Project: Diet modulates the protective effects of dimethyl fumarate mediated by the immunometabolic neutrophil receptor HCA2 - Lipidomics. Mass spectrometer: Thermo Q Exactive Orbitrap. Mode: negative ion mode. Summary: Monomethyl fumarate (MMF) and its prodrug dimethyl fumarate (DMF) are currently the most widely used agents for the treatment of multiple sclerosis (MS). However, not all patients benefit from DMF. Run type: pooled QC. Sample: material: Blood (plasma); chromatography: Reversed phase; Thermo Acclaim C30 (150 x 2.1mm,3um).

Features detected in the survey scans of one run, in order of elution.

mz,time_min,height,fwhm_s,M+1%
1018.556,15.48,1.0e5,10,71
944.560,15.48,9.2e4,14,-
654.562,15.48,8.3e4,10,-
927.579,15.48,7.6e4,10,-
982.504,15.48,7.4e4,12,-
905.685,15.48,7.2e4,10,-
996.571,15.48,7.1e4,10,-
970.513,15.48,7.1e4,10,-
620.601,15.48,6.9e4,17,48
1154.534,15.48,6.3e4,12,-
1036.703,15.48,5.8e4,10,-
1164.525,15.48,5.6e4,10,-
1100.611,15.48,4.2e4,12,-
814.681,15.53,5.7e5,12,52
910.658,15.53,4.3e5,17,62
866.630,15.53,2.6e5,12,48
890.631,15.53,9.8e4,18,74
978.646,15.53,8.7e4,14,53
850.652,15.53,8.4e4,15,-
880.692,15.53,6.9e4,9,-
877.676,15.53,6.3e4,9,-
980.661,15.53,5.1e4,17,-
1061.641,15.58,5.4e5,19,65
1129.628,15.58,3.9e5,19,60
1197.615,15.58,2.9e5,19,52
912.673,15.58,2.7e5,20,-
1265.603,15.58,2.2e5,19,-
894.663,15.58,1.7e5,24,65
1333.590,15.58,1.5e5,19,56
1071.596,15.58,1.2e5,16,-
1004.613,15.58,9.1e4,16,72
1402.582,15.58,7.9e4,20,78
1140.588,15.58,7.1e4,16,75
1275.556,15.58,6.2e4,19,80
1470.570,15.58,5.2e4,13,-
1078.627,15.58,4.9e4,25,-
901.703,15.58,4.8e4,8,-
1671.363,15.58,4.5e4,11,-
1347.608,15.58,4.5e4,26,-
841.618,15.58,4.4e4,17,-
1146.616,15.58,4.3e4,15,-
1189.592,15.58,4.1e4,15,-
934.617,15.58,3.8e4,11,-
1214.601,15.58,3.7e4,24,-
852.652,15.58,3.6e4,12,-
917.640,15.58,3.4e4,22,-
814.600,15.61,1.3e5,14,55
1207.571,15.61,9.4e4,15,55
1343.545,15.61,6.2e4,18,65
1073.607,15.61,6.2e4,14,-
666.603,15.61,6.0e4,17,-
1119.597,15.61,5.3e4,20,-
1255.573,15.61,4.9e4,16,73
1010.641,15.61,3.9e4,22,-
1161.739,15.64,8.8e4,17,75
1537.552,15.64,5.2e4,17,62
942.651,15.64,3.9e4,22,-
1063.653,15.66,1.9e5,16,48
527.490,15.66,1.7e5,10,37
1131.639,15.66,1.5e5,16,44
673.379,15.66,1.4e5,10,46
527.482,15.66,1.2e5,10,37
663.350,15.66,1.2e5,10,37
1401.579,15.66,9.6e4,19,-
1469.567,15.66,6.9e4,19,-
1335.600,15.66,6.6e4,17,-
1279.620,15.66,5.4e4,30,66
1187.754,15.66,4.7e4,20,95
957.744,15.66,3.6e4,17,-
618.765,15.66,3.6e4,33,-
792.594,15.68,9.9e4,11,54
1267.613,15.68,9.7e4,17,49
1383.876,15.68,9.2e4,11,107
804.579,15.68,9.1e4,88,-
1471.580,15.68,5.5e4,10,57
1632.896,15.68,5.1e4,11,84
944.676,15.68,4.4e4,12,70
1605.541,15.68,4.3e4,20,-
1415.595,15.68,4.1e4,20,71
595.588,15.68,3.6e4,9,-
1483.583,15.68,3.6e4,25,67
668.622,15.68,3.4e4,14,-
605.890,15.68,3.4e4,22,-
1496.924,15.71,7.8e5,11,84
1564.910,15.71,1.2e5,11,73
640.592,15.71,1.1e5,14,44
498.786,15.71,5.5e4,15,-
594.586,15.71,5.4e4,14,-
842.630,15.71,4.8e4,15,-
352.854,15.71,4.8e4,27,-
1451.865,15.71,4.4e4,7,72
657.581,15.71,4.3e4,11,-
822.604,15.71,3.5e4,8,-
1004.728,15.75,3.4e4,9,81
806.610,15.77,6.4e5,23,53
886.658,15.77,5.5e5,17,53
700.605,15.77,5.3e5,12,-
727.624,15.77,4.3e5,12,40
939.684,15.77,2.4e5,17,52
637.592,15.77,1.6e5,11,-
864.615,15.77,1.6e5,11,44
874.598,15.77,1.3e5,20,60
811.672,15.77,1.1e5,16,-
1007.672,15.77,1.1e5,19,51
1075.659,15.77,9.9e4,16,65
703.609,15.77,8.5e4,19,-
654.583,15.77,8.3e4,11,-
754.660,15.77,7.1e4,9,-
1211.633,15.77,6.9e4,33,56
1143.646,15.77,6.8e4,31,70
942.587,15.77,5.9e4,19,-
778.621,15.77,5.9e4,11,-
591.586,15.77,5.5e4,11,-
627.563,15.77,4.6e4,8,-
1040.731,15.77,4.1e4,8,-
958.812,15.77,4.0e4,12,-
944.718,15.77,4.0e4,8,-
1037.641,15.77,3.9e4,16,-
1090.623,15.77,3.8e4,12,90
826.532,15.77,3.4e4,11,-
854.677,15.81,5.9e5,12,62
782.610,15.81,5.1e5,14,52
833.679,15.81,4.9e5,16,47
808.671,15.81,2.6e5,12,46
1036.757,15.81,1.9e5,12,65
752.563,15.81,1.5e5,12,52
970.732,15.81,9.1e4,8,62
901.667,15.81,9.1e4,16,48
850.599,15.81,8.9e4,12,41
990.751,15.81,8.2e4,10,65
954.646,15.81,8.1e4,16,53
773.656,15.81,7.7e4,19,39
726.548,15.81,7.6e4,10,57
922.661,15.81,7.1e4,10,69
1104.744,15.81,6.2e4,10,-
969.654,15.81,5.1e4,16,47
918.587,15.81,4.9e4,12,-
1022.634,15.81,4.4e4,20,73
1158.610,15.81,3.5e4,14,55
678.608,15.86,3.2e5,12,46
812.666,15.86,2.6e5,12,52
632.601,15.86,1.8e5,12,54
695.598,15.86,1.3e5,11,42
668.579,15.86,9.9e4,12,-
744.595,15.86,7.3e4,19,47
892.647,15.86,6.6e4,13,51
809.627,15.86,5.7e4,13,-
692.623,15.86,5.5e4,22,-
646.617,15.86,4.5e4,21,-
885.714,15.86,4.2e4,13,48
856.625,15.89,1.4e5,10,54
875.659,15.89,4.1e4,31,-
918.665,15.89,4.0e4,17,56
701.608,15.91,6.9e5,10,42
816.616,15.91,3.2e5,15,49
884.603,15.91,5.9e4,13,49
802.516,15.91,5.2e4,8,-
1010.574,15.91,4.5e4,16,58
806.878,15.91,4.0e4,20,-
860.851,15.91,3.6e4,36,-
674.588,15.95,6.6e5,12,46
848.644,15.95,8.5e4,21,-
752.604,15.95,8.2e4,12,60
800.518,15.95,5.3e4,10,-
698.633,15.95,4.6e4,8,-
766.556,15.95,3.7e4,8,-
877.704,15.97,4.7e5,13,55
958.684,15.97,2.5e5,12,47
843.679,15.97,2.2e5,10,-
946.693,15.97,1.4e5,14,43
728.646,15.97,1.2e5,12,47
1026.673,15.97,1.0e5,12,32
790.601,15.97,9.2e4,21,43
932.796,15.97,8.2e4,12,58
907.687,15.97,6.8e4,8,58
1013.678,15.97,4.5e4,15,-
780.594,16.02,2.1e5,12,42
830.674,16.02,1.8e5,10,-
606.584,16.02,1.5e5,15,50
794.608,16.02,1.4e5,10,47
880.667,16.02,1.3e5,10,53
1199.632,16.02,1.2e5,18,64
945.604,16.02,1.0e5,22,-
945.690,16.02,1.0e5,12,-
784.670,16.02,8.4e4,11,-
1073.612,16.02,7.7e4,13,58
1243.574,16.02,7.7e4,17,-
1141.597,16.02,7.6e4,14,52
1311.560,16.02,7.6e4,14,-
1209.587,16.02,7.1e4,14,53
2122.265,16.02,6.2e4,12,92
817.680,16.02,5.1e4,15,-
1217.553,16.02,4.4e4,22,80
1285.542,16.02,4.3e4,22,-
1273.515,16.02,4.1e4,13,-
1179.600,16.02,3.8e4,15,-
1229.641,16.02,3.8e4,18,80
1058.598,16.02,3.6e4,13,-
1315.567,16.02,3.5e4,13,-
938.689,16.02,3.5e4,22,-
1407.569,16.02,3.4e4,13,-
1185.616,16.06,5.9e5,16,61
1253.602,16.06,4.0e5,18,64
991.609,16.06,4.0e5,13,53
652.590,16.06,3.0e5,13,41
1059.596,16.06,2.6e5,13,56
1127.584,16.06,2.3e5,13,64
868.690,16.06,2.2e5,12,54
1646.353,16.06,1.7e5,10,98
1195.571,16.06,1.6e5,14,68
1782.328,16.06,1.5e5,11,99
1131.643,16.06,1.5e5,17,52
995.668,16.06,1.5e5,17,57
1013.593,16.06,1.4e5,19,48
1063.655,16.06,1.4e5,17,54
1714.339,16.06,1.4e5,13,99
1263.558,16.06,1.3e5,13,61
1005.625,16.06,1.3e5,13,60
1850.313,16.06,1.2e5,11,105
971.625,16.06,1.1e5,16,69
836.655,16.06,1.1e5,25,-
1331.547,16.06,9.9e4,17,76
728.562,16.06,9.7e4,9,48
1918.301,16.06,9.0e4,11,125
669.580,16.06,9.0e4,15,-
837.648,16.06,8.5e4,13,-
889.706,16.06,8.4e4,14,-
822.686,16.06,8.1e4,12,52
1149.566,16.06,8.0e4,19,77
1081.578,16.06,7.7e4,22,62
1399.533,16.06,7.7e4,14,78
1270.591,16.06,7.6e4,14,-
1986.285,16.06,7.4e4,12,100
1221.822,16.06,6.2e4,10,88
1043.624,16.06,5.6e4,14,-
846.596,16.06,5.5e4,12,-
936.675,16.06,5.4e4,12,-
642.562,16.06,5.2e4,13,-
1093.665,16.06,4.8e4,13,97
1091.533,16.06,4.5e4,22,-
1277.576,16.06,4.4e4,20,103
1111.608,16.06,4.2e4,13,-
975.638,16.06,4.2e4,16,-
853.643,16.06,3.9e4,12,-
2192.244,16.06,3.7e4,9,-
636.596,16.06,3.7e4,15,-
1159.523,16.06,3.6e4,12,-
957.691,16.06,3.5e4,9,-
1413.549,16.06,3.4e4,20,92
1321.590,16.09,3.2e5,16,56
1389.577,16.09,2.5e5,17,59
866.631,16.09,1.8e5,13,53
903.638,16.09,1.5e5,14,47
1039.613,16.09,1.4e5,14,54
896.677,16.09,1.4e5,24,51
1107.600,16.09,1.3e5,14,57
862.669,16.09,1.2e5,16,71
1525.554,16.09,1.1e5,20,60
1066.628,16.09,1.1e5,14,43
1267.619,16.09,1.1e5,18,67
1335.607,16.09,1.1e5,14,51
1175.586,16.09,1.1e5,14,61
928.684,16.09,1.0e5,14,35
998.643,16.09,9.2e4,14,48
1403.595,16.09,8.9e4,18,64
2054.271,16.09,8.4e4,12,87
1202.604,16.09,8.4e4,17,51
1134.617,16.09,8.3e4,14,58
744.557,16.09,8.0e4,12,43
930.655,16.09,7.9e4,14,66
1379.548,16.09,6.3e4,16,48
1338.578,16.09,5.9e4,16,69
898.599,16.09,5.7e4,22,53
694.637,16.09,5.6e4,10,47
1470.366,16.09,5.3e4,7,131
796.624,16.09,5.0e4,9,-
1467.524,16.09,4.8e4,18,83
1661.530,16.09,4.8e4,16,64
2190.245,16.09,4.3e4,7,-
1515.524,16.09,4.1e4,17,-
1345.563,16.09,4.1e4,13,90
1161.652,16.09,4.1e4,15,92
1227.510,16.09,4.0e4,14,-
1474.553,16.09,3.6e4,16,-
934.616,16.09,3.4e4,9,-
1297.628,16.09,3.4e4,15,96
1457.565,16.12,1.8e5,18,60
1593.540,16.12,8.1e4,16,-
1471.584,16.12,6.3e4,20,84
1539.570,16.12,5.3e4,20,67
1244.579,16.12,4.8e4,16,-
1447.537,16.12,4.5e4,18,81
1312.566,16.12,4.3e4,18,89
1025.679,16.12,4.2e4,14,-
946.608,16.12,4.1e4,25,-
856.609,16.12,3.8e4,40,-
1406.568,16.12,3.8e4,21,-
1607.557,16.12,3.8e4,16,-
668.623,16.14,9.4e4,12,-
714.627,16.14,3.5e4,11,-
858.639,16.17,4.2e4,8,-
1012.590,16.22,9.1e4,14,-
920.678,16.22,8.8e4,26,63
1148.564,16.22,4.3e4,12,-
1216.551,16.22,4.0e4,7,-
859.663,16.25,6.9e5,10,56
876.615,16.25,2.3e5,12,54
886.703,16.25,1.7e5,10,57
896.598,16.25,1.4e5,12,57
964.585,16.25,1.3e5,12,52
944.603,16.25,1.1e5,12,-
1100.558,16.25,7.5e4,11,50
1080.576,16.25,6.9e4,12,-
730.579,16.25,6.2e4,12,-
770.610,16.25,5.9e4,12,48
1032.570,16.25,5.5e4,12,61
954.555,16.25,5.1e4,12,53
1168.546,16.25,4.8e4,11,-
968.601,16.25,4.6e4,15,53
1042.522,16.25,3.6e4,8,-
978.652,16.27,2.6e5,12,56
678.608,16.27,2.1e5,11,48
783.614,16.27,2.0e5,12,-
856.693,16.27,1.4e5,12,-
632.601,16.27,1.3e5,11,48
900.612,16.27,9.2e4,17,47
924.676,16.27,8.5e4,15,-
1090.854,16.27,8.1e4,10,66
695.598,16.27,7.3e4,11,-
1046.640,16.27,7.2e4,10,65
668.579,16.27,4.8e4,9,-
1078.573,16.27,4.2e4,20,-
986.574,16.27,4.0e4,11,-
918.587,16.27,3.7e4,11,-
1114.631,16.27,3.7e4,8,-
956.711,16.27,3.4e4,13,-
992.667,16.27,3.4e4,11,-
828.698,16.32,6.4e5,11,53
756.596,16.32,5.7e5,12,46
942.691,16.32,2.4e5,11,53
864.676,16.32,1.3e5,13,59
824.584,16.32,1.1e5,12,49
693.550,16.32,7.9e4,12,-
1010.678,16.32,7.4e4,9,49
894.664,16.32,6.2e4,29,68
1056.746,16.32,6.0e4,12,68
892.570,16.32,5.7e4,15,40
892.694,16.32,5.5e4,9,-
960.565,16.32,5.1e4,13,-
851.601,16.32,4.3e4,12,-
996.525,16.32,3.5e4,8,-
588.900,16.36,3.0e5,40,10
520.912,16.36,2.3e5,88,9
656.888,16.36,2.2e5,36,9
724.876,16.36,1.6e5,35,11
792.864,16.36,1.1e5,33,-
670.904,16.36,8.0e4,36,-
738.891,16.36,7.9e4,35,-
578.872,16.36,6.8e4,24,-
378.155,16.36,6.1e4,14,-
806.879,16.36,6.0e4,28,-
734.831,16.36,5.9e4,86,-
384.936,16.36,5.8e4,29,-
646.859,16.36,5.6e4,31,-
680.859,16.36,5.4e4,62,-
748.846,16.36,5.2e4,43,-
928.840,16.36,4.9e4,31,-
714.847,16.36,4.9e4,25,-
510.883,16.36,4.2e4,63,-
812.479,16.36,4.0e4,12,-
996.825,16.36,3.9e4,33,-
605.890,16.36,3.9e4,34,-
466.940,16.36,3.7e4,34,-
816.835,16.36,3.7e4,31,-
922.696,16.40,2.2e5,23,55
820.650,16.40,9.6e4,23,49
860.853,16.40,7.6e4,26,-
1510.945,16.40,6.0e4,10,94
990.683,16.40,4.0e4,18,-
942.854,16.40,3.4e4,28,-
785.628,16.45,6.1e4,17,61
806.611,16.49,5.7e5,12,53
723.598,16.49,1.2e5,12,50
874.600,16.49,1.1e5,12,59
942.587,16.49,5.4e4,9,65
972.739,16.49,5.1e4,12,-
791.584,16.49,5.0e4,9,47
1010.580,16.49,3.9e4,22,-
800.584,16.49,3.8e4,11,-
683.643,16.49,3.4e4,11,-
834.642,16.52,3.6e5,13,-
732.594,16.52,1.6e5,13,52
1018.747,16.52,1.0e5,13,64
902.630,16.52,7.6e4,13,57
678.643,16.52,6.9e4,13,50
724.648,16.52,5.7e4,28,-
654.606,16.52,4.7e4,13,-
728.645,16.52,4.2e4,11,-
924.706,16.52,3.4e4,13,-
791.539,16.56,5.5e5,10,58
